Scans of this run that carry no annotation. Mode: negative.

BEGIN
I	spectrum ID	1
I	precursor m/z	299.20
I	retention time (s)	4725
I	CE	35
mass/charge | Abundance
227.29 | 41
241.39 | 34
253.32 | 45
254.28 | 31
255.28 | 999
256.30 | 80
263.29 | 60
263.98 | 36
271.40 | 66
280.45 | 52
281.25 | 478
283.17 | 422
284.49 | 46
END

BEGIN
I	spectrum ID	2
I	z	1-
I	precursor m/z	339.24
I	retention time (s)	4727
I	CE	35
mass/charge | Abundance
169.93 | 55
183.02 | 242
196.97 | 54
291.28 | 44
293.20 | 42
295.24 | 63
321.31 | 999
323.23 | 257
END

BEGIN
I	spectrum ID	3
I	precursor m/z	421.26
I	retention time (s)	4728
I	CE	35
mass/charge | Abundance
152.90 | 169
154.10 | 108
171.05 | 93
263.24 | 175
325.32 | 616
327.44 | 133
329.15 | 288
339.27 | 697
341.05 | 144
341.94 | 181
344.99 | 88
347.14 | 150
357.24 | 823
363.18 | 237
364.49 | 105
374.97 | 999
377.42 | 175
383.23 | 360
385.89 | 240
403.35 | 910
405.44 | 326
415.03 | 312
END

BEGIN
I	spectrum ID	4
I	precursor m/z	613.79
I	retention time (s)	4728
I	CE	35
mass/charge | Abundance
227.05 | 153
235.17 | 300
263.98 | 231
275.20 | 300
297.19 | 153
341.12 | 181
373.32 | 233
375.54 | 153
425.22 | 130
451.41 | 165
453.32 | 157
456.29 | 165
527.34 | 125
537.88 | 365
567.23 | 999
569.66 | 244
571.85 | 491
572.90 | 119
577.52 | 135
595.22 | 434
596.22 | 643
597.53 | 163
END

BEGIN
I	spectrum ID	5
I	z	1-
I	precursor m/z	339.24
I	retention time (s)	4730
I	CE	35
mass/charge | Abundance
183.03 | 335
184.03 | 44
291.30 | 50
295.23 | 87
321.32 | 999
322.03 | 31
323.37 | 232
END

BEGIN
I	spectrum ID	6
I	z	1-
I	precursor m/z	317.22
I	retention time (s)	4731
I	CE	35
mass/charge | Abundance
300.21 | 999
END

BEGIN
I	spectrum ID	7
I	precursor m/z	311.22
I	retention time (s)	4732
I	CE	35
mass/charge | Abundance
182.97 | 999
184.01 | 174
196.95 | 98
197.83 | 80
239.23 | 93
240.20 | 74
247.34 | 77
249.40 | 101
251.38 | 79
267.29 | 151
269.25 | 76
283.27 | 31
293.25 | 995
311.26 | 143
END

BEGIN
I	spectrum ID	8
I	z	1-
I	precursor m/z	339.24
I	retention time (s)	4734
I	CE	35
mass/charge | Abundance
182.96 | 407
184.04 | 74
197.19 | 46
291.19 | 62
292.19 | 31
295.40 | 97
321.23 | 999
323.26 | 186
END

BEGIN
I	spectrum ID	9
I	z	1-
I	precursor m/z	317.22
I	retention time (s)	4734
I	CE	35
mass/charge | Abundance
300.25 | 999
302.33 | 34
END

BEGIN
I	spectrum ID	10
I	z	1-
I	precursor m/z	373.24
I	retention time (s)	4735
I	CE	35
mass/charge | Abundance
301.36 | 50
311.31 | 75
312.93 | 32
329.22 | 54
337.19 | 139
341.36 | 35
355.26 | 999
357.10 | 73
END

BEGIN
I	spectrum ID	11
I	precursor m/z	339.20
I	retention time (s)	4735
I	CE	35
mass/charge | Abundance
183.08 | 260
183.87 | 41
245.32 | 34
275.47 | 44
291.24 | 69
295.21 | 99
321.35 | 999
323.30 | 185
END

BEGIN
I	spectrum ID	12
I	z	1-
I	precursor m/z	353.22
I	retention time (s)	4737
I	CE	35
mass/charge | Abundance
259.15 | 121
309.12 | 52
335.31 | 999
336.43 | 30
337.36 | 165
END

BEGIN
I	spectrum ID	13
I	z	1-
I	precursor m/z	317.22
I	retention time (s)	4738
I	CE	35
mass/charge | Abundance
300.21 | 999
302.37 | 36
END

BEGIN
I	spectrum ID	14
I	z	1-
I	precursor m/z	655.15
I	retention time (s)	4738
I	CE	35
mass/charge | Abundance
447.31 | 999
500.86 | 75
547.06 | 30
567.22 | 31
583.53 | 33
591.27 | 35
592.37 | 31
609.52 | 33
612.12 | 37
619.09 | 70
627.26 | 837
628.17 | 36
637.11 | 86
END

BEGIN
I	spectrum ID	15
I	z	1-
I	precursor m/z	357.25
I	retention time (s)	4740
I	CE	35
mass/charge | Abundance
257.22 | 31
311.37 | 35
313.35 | 31
323.24 | 58
339.25 | 999
341.25 | 117
END

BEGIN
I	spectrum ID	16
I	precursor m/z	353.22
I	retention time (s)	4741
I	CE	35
mass/charge | Abundance
241.40 | 36
259.27 | 157
295.25 | 30
309.42 | 97
335.24 | 999
336.33 | 38
337.34 | 167
338.23 | 36
END

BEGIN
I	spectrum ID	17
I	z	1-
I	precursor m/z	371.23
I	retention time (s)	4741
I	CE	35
mass/charge | Abundance
311.43 | 97
337.39 | 193
355.26 | 999
356.57 | 33
357.30 | 121
END

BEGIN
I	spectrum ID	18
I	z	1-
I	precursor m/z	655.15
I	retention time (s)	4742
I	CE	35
mass/charge | Abundance
307.59 | 38
383.04 | 40
436.44 | 50
447.28 | 999
558.77 | 44
586.97 | 55
597.37 | 30
609.07 | 53
627.29 | 449
637.23 | 75
637.92 | 56
END

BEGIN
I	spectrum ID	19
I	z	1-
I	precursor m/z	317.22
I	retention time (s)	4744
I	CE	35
mass/charge | Abundance
299.27 | 999
END

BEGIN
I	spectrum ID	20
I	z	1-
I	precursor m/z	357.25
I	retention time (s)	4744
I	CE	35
mass/charge | Abundance
323.26 | 42
339.43 | 999
341.33 | 119
END

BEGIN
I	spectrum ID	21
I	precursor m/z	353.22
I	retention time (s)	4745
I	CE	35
mass/charge | Abundance
182.91 | 51
241.25 | 63
259.34 | 175
283.24 | 43
307.19 | 54
309.28 | 54
335.25 | 999
336.14 | 56
337.21 | 134
END

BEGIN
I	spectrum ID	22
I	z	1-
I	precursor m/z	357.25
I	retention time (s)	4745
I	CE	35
mass/charge | Abundance
313.06 | 33
316.02 | 32
325.25 | 31
341.31 | 999
343.23 | 99
END

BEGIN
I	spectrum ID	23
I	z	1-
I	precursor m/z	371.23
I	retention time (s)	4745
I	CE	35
mass/charge | Abundance
327.07 | 38
329.18 | 75
337.34 | 217
339.37 | 38
355.27 | 999
357.12 | 242
END

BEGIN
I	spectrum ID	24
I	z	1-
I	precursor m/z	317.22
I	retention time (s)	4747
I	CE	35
mass/charge | Abundance
299.24 | 999
END

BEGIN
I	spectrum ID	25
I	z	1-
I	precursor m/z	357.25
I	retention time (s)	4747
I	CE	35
mass/charge | Abundance
313.33 | 32
323.31 | 58
339.35 | 999
341.31 | 133
END

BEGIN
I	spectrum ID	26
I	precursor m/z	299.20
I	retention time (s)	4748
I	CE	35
mass/charge | Abundance
169.04 | 30
221.29 | 39
237.26 | 93
243.04 | 37
253.34 | 132
254.54 | 114
255.35 | 999
256.43 | 41
263.20 | 110
263.93 | 48
279.17 | 35
280.20 | 46
281.32 | 698
282.17 | 93
283.16 | 690
END

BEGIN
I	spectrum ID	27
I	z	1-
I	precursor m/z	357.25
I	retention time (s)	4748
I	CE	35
mass/charge | Abundance
313.16 | 32
341.28 | 999
343.20 | 145
END

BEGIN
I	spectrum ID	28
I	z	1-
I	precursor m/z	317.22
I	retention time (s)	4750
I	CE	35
mass/charge | Abundance
299.25 | 999
END

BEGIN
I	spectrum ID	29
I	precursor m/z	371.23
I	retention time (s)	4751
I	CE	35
mass/charge | Abundance
257.24 | 32
309.27 | 51
311.07 | 32
327.17 | 70
335.30 | 61
353.33 | 999
355.14 | 81
END

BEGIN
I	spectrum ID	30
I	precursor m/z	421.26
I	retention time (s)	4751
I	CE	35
mass/charge | Abundance
145.15 | 112
227.31 | 57
253.95 | 108
255.29 | 75
283.71 | 101
325.51 | 139
333.32 | 73
339.37 | 364
347.18 | 51
349.16 | 59
353.23 | 61
357.25 | 273
359.02 | 39
367.02 | 39
374.83 | 338
376.30 | 81
377.48 | 154
379.69 | 170
385.42 | 182
389.42 | 53
403.38 | 999
404.23 | 182
END

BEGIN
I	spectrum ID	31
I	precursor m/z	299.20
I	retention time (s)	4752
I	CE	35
mass/charge | Abundance
129.92 | 33
237.21 | 121
239.39 | 32
241.52 | 42
253.23 | 98
254.36 | 105
255.21 | 999
261.82 | 32
263.27 | 121
264.00 | 54
269.10 | 40
280.66 | 150
281.34 | 752
283.19 | 425
284.31 | 46
END

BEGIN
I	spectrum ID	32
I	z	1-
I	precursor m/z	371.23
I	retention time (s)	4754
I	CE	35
mass/charge | Abundance
309.25 | 95
325.22 | 59
327.24 | 86
335.40 | 61
353.37 | 999
355.23 | 82
END

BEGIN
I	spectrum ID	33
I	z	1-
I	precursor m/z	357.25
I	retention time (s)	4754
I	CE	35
mass/charge | Abundance
341.26 | 999
343.27 | 75
END

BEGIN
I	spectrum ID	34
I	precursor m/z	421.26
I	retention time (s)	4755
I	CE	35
mass/charge | Abundance
175.94 | 101
248.91 | 72
259.10 | 72
273.26 | 64
294.52 | 144
317.67 | 62
339.09 | 607
341.37 | 65
347.42 | 113
353.17 | 62
355.31 | 79
357.33 | 780
363.45 | 53
364.15 | 58
371.43 | 57
373.34 | 84
375.15 | 438
377.50 | 54
384.29 | 101
387.47 | 134
403.27 | 999
404.22 | 91
END

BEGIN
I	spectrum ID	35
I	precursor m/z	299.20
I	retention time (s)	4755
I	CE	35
mass/charge | Abundance
167.07 | 70
183.93 | 31
190.69 | 38
227.35 | 41
237.30 | 71
238.62 | 34
253.31 | 198
255.27 | 999
256.39 | 132
263.22 | 122
263.93 | 30
271.06 | 38
281.21 | 477
282.27 | 91
283.31 | 466
284.30 | 43
END

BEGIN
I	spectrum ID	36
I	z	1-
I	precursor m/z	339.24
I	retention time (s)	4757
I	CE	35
mass/charge | Abundance
182.96 | 234
184.08 | 43
197.02 | 64
198.03 | 44
291.30 | 35
295.26 | 73
321.28 | 999
323.30 | 232
339.38 | 60
END

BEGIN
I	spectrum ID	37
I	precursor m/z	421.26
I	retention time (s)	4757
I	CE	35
mass/charge | Abundance
153.06 | 52
170.70 | 92
303.45 | 137
313.03 | 166
319.01 | 99
321.29 | 54
325.36 | 382
335.52 | 83
339.31 | 353
341.46 | 100
357.21 | 999
363.18 | 116
375.04 | 322
377.38 | 269
378.10 | 108
385.01 | 72
394.47 | 73
402.89 | 223
403.58 | 655
404.86 | 165
412.47 | 71
414.36 | 63
END

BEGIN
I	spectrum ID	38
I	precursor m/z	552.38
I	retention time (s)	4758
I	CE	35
mass/charge | Abundance
203.78 | 353
221.97 | 657
268.14 | 170
282.00 | 157
287.12 | 255
300.12 | 149
382.18 | 215
405.16 | 190
431.41 | 311
450.10 | 164
456.26 | 460
505.96 | 147
509.52 | 335
514.21 | 312
516.30 | 599
534.15 | 366
534.87 | 376
535.49 | 166
537.04 | 147
537.92 | 240
542.51 | 999
548.74 | 183
END

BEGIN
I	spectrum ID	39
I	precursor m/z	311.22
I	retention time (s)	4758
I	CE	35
mass/charge | Abundance
170.12 | 44
182.98 | 965
184.02 | 165
185.08 | 41
197.07 | 99
198.21 | 66
225.13 | 47
239.06 | 111
247.30 | 104
249.35 | 102
255.23 | 40
265.20 | 57
267.20 | 224
293.24 | 999
311.18 | 207
END

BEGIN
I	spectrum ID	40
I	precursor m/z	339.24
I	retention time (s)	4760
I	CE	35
mass/charge | Abundance
182.94 | 282
184.00 | 33
197.15 | 39
198.13 | 34
295.23 | 79
321.24 | 999
321.99 | 55
323.23 | 224
339.25 | 46
END

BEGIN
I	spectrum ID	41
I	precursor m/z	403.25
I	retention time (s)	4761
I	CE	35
mass/charge | Abundance
148.90 | 48
190.91 | 74
233.12 | 71
269.18 | 51
272.00 | 56
305.57 | 43
331.07 | 100
337.10 | 35
339.30 | 239
341.32 | 39
343.08 | 53
347.86 | 47
356.35 | 57
357.30 | 389
359.13 | 245
360.10 | 112
365.23 | 120
367.43 | 153
375.03 | 38
385.31 | 999
386.12 | 135
387.54 | 200
END

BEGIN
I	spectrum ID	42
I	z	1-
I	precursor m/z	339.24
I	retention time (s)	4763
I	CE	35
mass/charge | Abundance
183.00 | 257
183.95 | 47
197.04 | 42
198.14 | 43
295.40 | 81
303.27 | 31
321.27 | 999
323.19 | 159
339.32 | 34
END

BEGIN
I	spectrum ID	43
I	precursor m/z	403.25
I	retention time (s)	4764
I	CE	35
mass/charge | Abundance
149.05 | 37
152.97 | 75
175.01 | 52
247.12 | 121
265.41 | 40
277.43 | 61
320.03 | 37
323.48 | 41
336.47 | 41
339.19 | 244
349.39 | 34
357.19 | 561
359.05 | 91
359.88 | 55
367.04 | 113
372.29 | 98
375.19 | 116
384.67 | 57
385.38 | 999
387.58 | 77
394.53 | 44
END

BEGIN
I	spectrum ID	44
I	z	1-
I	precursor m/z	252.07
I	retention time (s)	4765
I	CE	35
mass/charge | Abundance
97.12 | 55
127.24 | 60
131.08 | 100
149.36 | 117
162.63 | 113
169.22 | 66
170.33 | 285
195.34 | 93
196.31 | 114
204.87 | 184
206.80 | 310
208.09 | 484
209.22 | 759
210.36 | 181
215.11 | 75
222.49 | 316
223.17 | 279
224.05 | 153
233.27 | 51
237.16 | 379
252.11 | 999
END

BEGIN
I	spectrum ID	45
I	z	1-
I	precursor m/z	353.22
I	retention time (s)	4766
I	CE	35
mass/charge | Abundance
259.17 | 226
285.05 | 39
309.34 | 141
317.07 | 32
325.45 | 39
335.27 | 999
337.26 | 259
END

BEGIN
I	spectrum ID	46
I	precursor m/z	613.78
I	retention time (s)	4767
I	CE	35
mass/charge | Abundance
241.21 | 215
284.96 | 181
315.95 | 348
368.29 | 574
413.34 | 149
416.12 | 196
455.24 | 606
487.87 | 238
513.52 | 174
517.35 | 257
518.44 | 149
536.03 | 277
563.29 | 255
566.35 | 238
567.85 | 707
568.60 | 615
569.28 | 999
570.06 | 199
575.55 | 803
595.38 | 146
596.17 | 959
597.22 | 323
END

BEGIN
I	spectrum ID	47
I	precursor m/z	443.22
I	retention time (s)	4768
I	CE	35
mass/charge | Abundance
131.77 | 219
171.00 | 363
215.47 | 259
241.39 | 280
253.08 | 225
312.47 | 275
313.29 | 328
353.44 | 770
355.10 | 426
374.74 | 649
385.21 | 516
387.62 | 227
389.65 | 315
397.26 | 999
398.05 | 309
399.27 | 364
400.23 | 363
407.13 | 713
410.19 | 297
413.70 | 414
425.30 | 741
427.89 | 320
END

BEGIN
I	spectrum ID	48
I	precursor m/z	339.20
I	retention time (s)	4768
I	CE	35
mass/charge | Abundance
183.08 | 249
183.91 | 49
295.24 | 90
311.43 | 42
321.26 | 999
323.36 | 135
339.27 | 34
END

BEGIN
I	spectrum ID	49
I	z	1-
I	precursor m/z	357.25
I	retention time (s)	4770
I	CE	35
mass/charge | Abundance
271.10 | 34
313.14 | 47
323.39 | 85
339.25 | 999
341.28 | 146
END

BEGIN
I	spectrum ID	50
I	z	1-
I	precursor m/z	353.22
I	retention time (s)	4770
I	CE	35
mass/charge | Abundance
229.09 | 51
255.34 | 41
259.34 | 164
305.36 | 36
309.23 | 92
311.29 | 40
317.31 | 33
335.26 | 999
337.25 | 261
END

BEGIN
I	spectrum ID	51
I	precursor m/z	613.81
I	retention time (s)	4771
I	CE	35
mass/charge | Abundance
294.88 | 167
313.48 | 319
367.55 | 96
372.26 | 558
377.31 | 161
471.20 | 135
483.52 | 121
499.54 | 530
523.62 | 150
526.11 | 461
539.40 | 354
554.06 | 410
565.49 | 169
567.16 | 925
568.45 | 113
569.43 | 819
579.62 | 104
586.81 | 137
592.90 | 723
595.32 | 999
596.24 | 937
613.66 | 147
END

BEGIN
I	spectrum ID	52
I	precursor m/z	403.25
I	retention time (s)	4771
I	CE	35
mass/charge | Abundance
151.00 | 36
157.08 | 42
205.17 | 74
269.12 | 113
271.19 | 210
274.96 | 76
277.27 | 75
289.30 | 86
308.48 | 55
309.23 | 49
313.34 | 60
331.33 | 62
339.26 | 529
340.85 | 129
349.19 | 104
357.29 | 622
359.23 | 122
360.53 | 62
367.52 | 201
374.86 | 172
385.28 | 999
387.58 | 107
END

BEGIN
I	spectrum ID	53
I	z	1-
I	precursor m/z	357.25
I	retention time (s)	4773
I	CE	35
mass/charge | Abundance
271.27 | 32
285.30 | 59
311.19 | 51
313.22 | 35
323.41 | 74
339.36 | 999
341.42 | 147
END

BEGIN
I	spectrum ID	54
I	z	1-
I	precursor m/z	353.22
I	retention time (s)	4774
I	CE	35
mass/charge | Abundance
259.30 | 204
265.12 | 34
283.31 | 35
291.28 | 56
309.17 | 49
311.21 | 32
335.33 | 999
337.35 | 307
338.54 | 41
END

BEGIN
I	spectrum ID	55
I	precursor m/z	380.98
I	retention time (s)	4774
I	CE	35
mass/charge | Abundance
128.87 | 53
180.95 | 167
234.91 | 55
282.15 | 231
285.22 | 152
311.93 | 58
313.20 | 61
319.25 | 174
322.95 | 99
324.23 | 152
325.35 | 56
326.45 | 81
335.22 | 163
337.01 | 392
344.16 | 86
345.09 | 95
353.18 | 173
361.08 | 56
362.70 | 999
363.37 | 533
365.03 | 103
381.24 | 73
END

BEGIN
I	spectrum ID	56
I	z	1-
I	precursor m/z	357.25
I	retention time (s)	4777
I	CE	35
mass/charge | Abundance
271.15 | 37
285.34 | 46
313.07 | 36
323.32 | 113
339.29 | 999
341.32 | 197
END

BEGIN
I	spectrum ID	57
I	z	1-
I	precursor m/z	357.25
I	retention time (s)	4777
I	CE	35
mass/charge | Abundance
340.58 | 85
341.31 | 999
343.36 | 94
END

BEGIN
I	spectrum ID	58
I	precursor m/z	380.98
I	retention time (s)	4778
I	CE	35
mass/charge | Abundance
168.92 | 332
181.04 | 280
231.21 | 274
233.04 | 160
241.33 | 226
270.99 | 231
284.97 | 315
287.22 | 242
297.66 | 426
300.11 | 373
307.93 | 135
312.53 | 561
318.39 | 253
319.36 | 347
336.11 | 823
337.18 | 807
339.28 | 213
345.14 | 567
350.95 | 155
362.82 | 938
363.60 | 999
365.17 | 471
END

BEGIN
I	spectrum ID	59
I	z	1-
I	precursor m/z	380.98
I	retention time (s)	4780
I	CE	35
mass/charge | Abundance
118.88 | 275
208.97 | 139
214.94 | 125
231.02 | 188
242.94 | 131
253.05 | 454
283.27 | 144
293.47 | 172
304.14 | 123
313.35 | 114
319.18 | 264
321.53 | 165
323.65 | 299
331.17 | 135
335.24 | 437
337.16 | 462
341.08 | 390
348.07 | 123
351.72 | 160
362.30 | 401
363.40 | 999
364.14 | 148
END

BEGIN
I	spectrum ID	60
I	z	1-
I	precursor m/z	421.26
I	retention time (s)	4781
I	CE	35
mass/charge | Abundance
150.98 | 101
164.77 | 117
183.03 | 37
184.00 | 34
227.24 | 146
232.94 | 65
323.17 | 86
325.32 | 267
329.47 | 34
337.16 | 37
339.41 | 358
345.27 | 68
357.33 | 999
359.65 | 31
375.25 | 139
377.42 | 98
381.07 | 34
397.80 | 130
403.05 | 677
405.46 | 73
415.32 | 114
419.16 | 92
END

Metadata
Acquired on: LTQ-FT (Thermo Fisher Scientific)
Sample: a blank or control run
Study: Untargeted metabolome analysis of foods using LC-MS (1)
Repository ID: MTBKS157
